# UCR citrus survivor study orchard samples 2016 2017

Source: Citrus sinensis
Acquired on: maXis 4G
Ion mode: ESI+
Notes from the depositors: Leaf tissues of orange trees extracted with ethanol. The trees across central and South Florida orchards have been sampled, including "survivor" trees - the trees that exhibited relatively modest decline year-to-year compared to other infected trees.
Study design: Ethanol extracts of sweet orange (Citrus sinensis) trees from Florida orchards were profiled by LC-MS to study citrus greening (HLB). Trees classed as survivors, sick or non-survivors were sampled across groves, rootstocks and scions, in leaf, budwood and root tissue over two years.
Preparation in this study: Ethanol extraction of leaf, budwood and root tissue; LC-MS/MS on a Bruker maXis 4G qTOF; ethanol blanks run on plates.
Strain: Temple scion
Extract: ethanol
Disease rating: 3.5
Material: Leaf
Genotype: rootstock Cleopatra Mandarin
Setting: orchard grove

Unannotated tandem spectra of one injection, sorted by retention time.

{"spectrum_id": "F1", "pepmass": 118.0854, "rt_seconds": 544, "mz": [107.017, 118.084], "intensity": [680, 9999]}

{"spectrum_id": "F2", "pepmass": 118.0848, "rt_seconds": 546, "mz": [116.968, 117.072, 117.851, 117.959, 118.084], "intensity": [1163, 671, 604, 291, 9999]}

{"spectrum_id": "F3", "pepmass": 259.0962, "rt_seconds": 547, "mz": [189.053, 202.028, 205.046, 213.052, 216.927, 227.070, 229.048, 240.056, 244.076, 252.945, 254.958, 256.920, 257.270, 259.093], "intensity": [1482, 784, 719, 719, 1024, 1089, 2221, 762, 980, 1721, 959, 676, 871, 9999]}

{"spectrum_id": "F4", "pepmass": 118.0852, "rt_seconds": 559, "mz": [116.003, 118.086], "intensity": [437, 9999]}

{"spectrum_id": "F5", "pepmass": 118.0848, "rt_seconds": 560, "mz": [87.043, 118.085], "intensity": [607, 9999]}

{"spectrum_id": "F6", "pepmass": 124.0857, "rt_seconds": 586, "mz": [79.019, 84.960, 97.027, 100.044, 102.971, 118.032, 120.976, 124.084], "intensity": [411, 341, 411, 525, 596, 298, 468, 9999]}

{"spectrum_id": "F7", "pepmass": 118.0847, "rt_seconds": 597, "mz": [94.946, 115.015, 115.106, 118.086], "intensity": [446, 866, 495, 9999]}

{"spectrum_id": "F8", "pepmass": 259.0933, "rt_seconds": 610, "mz": [133.069, 188.050, 206.112, 226.066, 226.883, 229.049, 234.941, 236.890, 237.181, 243.067, 244.073, 252.946, 253.955, 259.097], "intensity": [611, 679, 633, 543, 633, 2171, 950, 520, 1063, 679, 679, 724, 633, 9999]}

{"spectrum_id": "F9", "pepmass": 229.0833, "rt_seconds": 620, "mz": [104.993, 105.028, 117.067, 119.977, 123.114, 145.950, 166.089, 176.105, 187.040, 187.060, 188.064, 195.044, 211.116, 229.084], "intensity": [1357, 1029, 1152, 1317, 1317, 1152, 905, 1564, 1893, 1235, 1152, 1070, 947, 9999]}

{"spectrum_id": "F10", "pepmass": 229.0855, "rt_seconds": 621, "mz": [141.071, 143.996, 175.029, 176.039, 176.890, 181.952, 184.959, 193.130, 207.133, 214.059, 216.043, 222.124, 223.009, 229.083], "intensity": [916, 956, 1593, 996, 1394, 1036, 1355, 1593, 1274, 1753, 956, 956, 996, 9999]}

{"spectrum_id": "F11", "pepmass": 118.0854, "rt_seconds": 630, "mz": [76.921, 76.932, 86.944, 112.951, 115.963, 116.027, 118.084], "intensity": [352, 352, 405, 334, 423, 440, 9999]}

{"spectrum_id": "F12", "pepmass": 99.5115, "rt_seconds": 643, "mz": [88.005, 89.001, 97.008, 98.004], "intensity": [3403, 3403, 9999, 2340]}

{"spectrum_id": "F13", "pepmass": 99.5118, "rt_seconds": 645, "mz": [74.936, 88.003, 97.009, 97.092], "intensity": [3427, 9999, 7001, 4855]}

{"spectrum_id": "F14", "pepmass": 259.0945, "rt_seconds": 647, "mz": [85.027, 107.041, 189.054, 198.923, 200.079, 201.056, 217.047, 229.045, 231.092, 242.921, 243.061, 252.952, 253.920, 259.093], "intensity": [881, 973, 1975, 881, 851, 1003, 1185, 1793, 912, 942, 973, 942, 1246, 9999]}

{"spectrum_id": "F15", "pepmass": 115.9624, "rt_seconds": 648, "mz": [92.945, 115.963], "intensity": [1383, 9999]}

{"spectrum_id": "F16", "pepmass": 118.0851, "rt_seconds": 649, "mz": [97.023, 118.085], "intensity": [646, 9999]}

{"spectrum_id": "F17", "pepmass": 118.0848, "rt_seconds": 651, "mz": [94.943, 104.938, 115.963, 118.085], "intensity": [837, 407, 746, 9999]}

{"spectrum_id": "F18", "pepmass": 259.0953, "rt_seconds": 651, "mz": [90.974, 119.959, 178.056, 189.052, 201.058, 213.047, 229.048, 233.905, 243.060, 244.073, 252.752, 253.900, 253.948, 259.092], "intensity": [1250, 756, 843, 1279, 901, 959, 843, 756, 1279, 1192, 901, 1279, 1133, 9999]}

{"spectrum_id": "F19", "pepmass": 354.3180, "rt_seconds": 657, "mz": [77.005, 101.057, 103.074, 117.075, 147.083, 224.032, 263.906, 275.248, 289.267, 297.050, 313.290, 323.986, 331.302, 354.322], "intensity": [1147, 1284, 1193, 1467, 1789, 1651, 1055, 1055, 1376, 1514, 3393, 1467, 3120, 9999]}

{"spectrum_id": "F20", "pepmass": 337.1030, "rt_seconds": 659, "mz": [80.949, 92.024, 95.082, 101.062, 124.041, 182.973, 193.024, 237.162, 241.875, 276.787, 310.843, 313.873, 335.166, 337.102], "intensity": [631, 698, 764, 631, 864, 565, 930, 930, 1063, 731, 598, 665, 797, 9999]}

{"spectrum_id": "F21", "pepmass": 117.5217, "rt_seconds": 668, "mz": [76.932, 77.938, 94.941], "intensity": [9999, 4358, 5382]}

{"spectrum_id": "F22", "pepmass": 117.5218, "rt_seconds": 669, "mz": [78.034, 112.143], "intensity": [8663, 9999]}

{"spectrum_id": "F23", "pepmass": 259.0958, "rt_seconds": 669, "mz": [125.955, 132.079, 148.989, 201.048, 205.056, 216.108, 216.893, 229.049, 230.041, 232.939, 243.070, 246.206, 252.945, 259.093], "intensity": [732, 690, 586, 607, 732, 565, 586, 1046, 586, 565, 544, 544, 1004, 9999]}

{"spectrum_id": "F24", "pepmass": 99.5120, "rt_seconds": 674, "mz": [77.995, 78.997, 88.005, 97.010, 98.007], "intensity": [1523, 1929, 1421, 9999, 1319]}

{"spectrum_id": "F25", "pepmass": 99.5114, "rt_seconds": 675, "mz": [88.004, 90.504, 97.010, 99.510], "intensity": [2329, 2397, 9999, 5341]}

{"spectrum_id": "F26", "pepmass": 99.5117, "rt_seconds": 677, "mz": [88.019, 89.004, 96.009, 97.009, 97.071], "intensity": [1265, 3217, 5746, 9999, 3447]}

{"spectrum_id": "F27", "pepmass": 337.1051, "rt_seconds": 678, "mz": [109.100, 124.081, 165.165, 177.142, 221.044, 236.892, 240.910, 251.131, 299.897, 311.840, 313.866, 326.911, 331.901, 337.103], "intensity": [1476, 1000, 1095, 1333, 1095, 1333, 1571, 1476, 1285, 1333, 1047, 1095, 1047, 9999]}

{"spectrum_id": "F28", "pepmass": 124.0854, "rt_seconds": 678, "mz": [74.926, 84.959, 116.969, 124.086], "intensity": [204, 182, 154, 9999]}

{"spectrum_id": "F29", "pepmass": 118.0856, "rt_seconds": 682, "mz": [94.945, 118.085], "intensity": [608, 9999]}

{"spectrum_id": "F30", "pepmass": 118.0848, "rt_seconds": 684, "mz": [93.955, 94.944, 97.007, 118.086], "intensity": [726, 598, 384, 9999]}

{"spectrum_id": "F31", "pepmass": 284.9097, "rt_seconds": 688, "mz": [116.975, 117.960, 137.090, 200.208, 220.861, 238.875, 243.928, 245.869, 251.904, 260.091, 261.890, 263.904, 279.901, 280.897], "intensity": [1741, 937, 1027, 1071, 1295, 2098, 982, 1116, 1875, 1339, 9999, 1071, 3750, 1741]}

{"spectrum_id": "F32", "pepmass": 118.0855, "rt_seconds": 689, "mz": [116.971, 117.075, 117.955, 118.085], "intensity": [1706, 853, 1439, 9999]}

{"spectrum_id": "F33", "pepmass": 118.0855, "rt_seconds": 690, "mz": [76.932, 94.943, 116.030, 118.084], "intensity": [1520, 347, 434, 9999]}

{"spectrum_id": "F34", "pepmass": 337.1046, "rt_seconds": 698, "mz": [146.063, 239.230, 252.859, 270.823, 302.295, 310.839, 311.881, 312.836, 312.877, 329.882, 337.102], "intensity": [697, 1066, 1106, 1188, 738, 738, 820, 820, 451, 492, 9999]}

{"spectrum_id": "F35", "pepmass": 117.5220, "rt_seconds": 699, "mz": [76.027, 76.930, 94.941, 115.961], "intensity": [3558, 4406, 9999, 3728]}

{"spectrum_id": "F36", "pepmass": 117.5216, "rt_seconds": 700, "mz": [94.944, 98.964, 100.966, 104.940, 107.015], "intensity": [9999, 6595, 5106, 6595, 5319]}

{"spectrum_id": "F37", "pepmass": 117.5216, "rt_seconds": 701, "mz": [115.966], "intensity": [9999]}

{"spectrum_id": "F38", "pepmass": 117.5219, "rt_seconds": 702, "mz": [76.920, 94.941, 98.966, 111.956], "intensity": [4848, 6063, 9999, 5760]}

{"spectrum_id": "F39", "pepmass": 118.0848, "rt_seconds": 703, "mz": [75.937, 76.933, 94.938, 115.962, 118.084], "intensity": [375, 788, 375, 375, 9999]}

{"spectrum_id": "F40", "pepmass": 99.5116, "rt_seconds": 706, "mz": [74.933, 88.003, 97.010], "intensity": [341, 3479, 9999]}

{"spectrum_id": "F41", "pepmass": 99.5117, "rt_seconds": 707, "mz": [88.005, 88.997, 94.935, 96.010, 97.009], "intensity": [9999, 3305, 1440, 2373, 8559]}

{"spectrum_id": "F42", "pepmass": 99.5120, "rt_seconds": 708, "mz": [74.937, 88.006, 89.003, 97.009], "intensity": [1880, 2136, 2478, 9999]}

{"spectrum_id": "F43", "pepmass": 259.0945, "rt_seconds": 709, "mz": [145.074, 159.119, 177.053, 181.061, 189.061, 217.034, 217.081, 217.116, 227.074, 229.045, 230.886, 235.898, 243.066, 252.872], "intensity": [3477, 5797, 3477, 3333, 5362, 3624, 4781, 3768, 3912, 9999, 7391, 6954, 6378, 3477]}

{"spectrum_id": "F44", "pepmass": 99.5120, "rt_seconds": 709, "mz": [88.005, 97.007, 99.512], "intensity": [2993, 3940, 9999]}

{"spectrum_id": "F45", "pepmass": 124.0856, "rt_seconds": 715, "mz": [74.936, 83.062, 115.967, 116.974, 117.976, 124.086], "intensity": [132, 144, 115, 136, 124, 9999]}

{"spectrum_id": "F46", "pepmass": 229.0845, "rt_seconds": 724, "mz": [117.997, 144.055, 145.952, 163.964, 185.059, 187.042, 198.064, 201.137, 210.187, 211.073, 213.051, 214.061, 225.897, 229.083], "intensity": [1207, 690, 1422, 2328, 862, 1853, 1422, 517, 819, 905, 991, 991, 819, 9999]}

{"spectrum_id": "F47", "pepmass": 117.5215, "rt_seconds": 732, "mz": [76.932, 93.955, 105.023], "intensity": [3635, 3635, 9999]}

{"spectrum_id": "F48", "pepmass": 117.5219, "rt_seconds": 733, "mz": [102.956, 115.969], "intensity": [7499, 9999]}

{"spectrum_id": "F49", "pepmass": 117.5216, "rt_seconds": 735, "mz": [76.931, 77.935, 94.945, 109.021], "intensity": [8438, 8750, 9999, 7189]}

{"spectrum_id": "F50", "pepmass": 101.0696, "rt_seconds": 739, "mz": [76.929, 89.000, 98.008, 101.069], "intensity": [262, 1235, 1528, 9999]}

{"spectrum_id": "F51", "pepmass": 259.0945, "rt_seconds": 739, "mz": [90.969, 129.052, 149.040, 176.067, 185.059, 189.054, 192.874, 205.054, 213.059, 217.048, 217.173, 227.065, 229.048, 259.092], "intensity": [792, 1286, 1023, 792, 990, 2311, 825, 2079, 1319, 957, 957, 924, 2112, 9999]}

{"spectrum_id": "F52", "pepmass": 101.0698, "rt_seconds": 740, "mz": [89.000, 98.009, 101.070], "intensity": [445, 1420, 9999]}

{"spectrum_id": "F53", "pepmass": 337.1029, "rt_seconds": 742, "mz": [107.964, 170.989, 252.843, 253.830, 270.860, 272.848, 295.212, 303.296, 308.858, 313.798, 313.878, 333.758, 335.221, 337.105], "intensity": [924, 1092, 924, 1261, 1302, 1302, 1050, 1471, 1135, 1177, 1471, 1302, 1050, 9999]}

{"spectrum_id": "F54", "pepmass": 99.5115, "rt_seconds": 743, "mz": [92.946, 97.009], "intensity": [1079, 9999]}

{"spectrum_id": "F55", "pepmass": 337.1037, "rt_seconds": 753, "mz": [160.123, 190.905, 222.840, 235.143, 277.110, 288.851, 293.866, 298.211, 313.860, 315.185, 325.243, 335.127, 335.207, 337.103], "intensity": [719, 616, 822, 993, 651, 753, 993, 753, 616, 685, 1130, 719, 616, 9999]}

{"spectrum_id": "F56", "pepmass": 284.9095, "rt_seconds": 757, "mz": [116.970, 210.881, 215.889, 228.899, 233.900, 236.210, 238.871, 243.891, 261.894, 262.896, 277.910, 279.905, 281.900, 283.283], "intensity": [1695, 1454, 1765, 1246, 3493, 1038, 1695, 1695, 9999, 3425, 1177, 2248, 2007, 1211]}

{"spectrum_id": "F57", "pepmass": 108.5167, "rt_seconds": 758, "mz": [80.041, 88.007, 97.009, 98.015, 106.013], "intensity": [2297, 3513, 5136, 9999, 3918]}

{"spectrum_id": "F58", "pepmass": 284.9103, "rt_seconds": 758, "mz": [123.066, 192.874, 195.872, 212.881, 215.879, 233.898, 238.883, 242.100, 251.909, 256.891, 261.862, 261.894, 262.890, 279.905], "intensity": [1471, 2206, 1568, 1863, 1471, 2942, 3381, 1471, 3381, 2108, 1617, 7109, 4707, 9999]}

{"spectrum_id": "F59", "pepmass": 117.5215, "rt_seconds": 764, "mz": [76.932], "intensity": [9999]}

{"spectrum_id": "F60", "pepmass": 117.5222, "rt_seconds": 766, "mz": [88.941, 94.943, 98.960, 109.021], "intensity": [7714, 6572, 9999, 8575]}
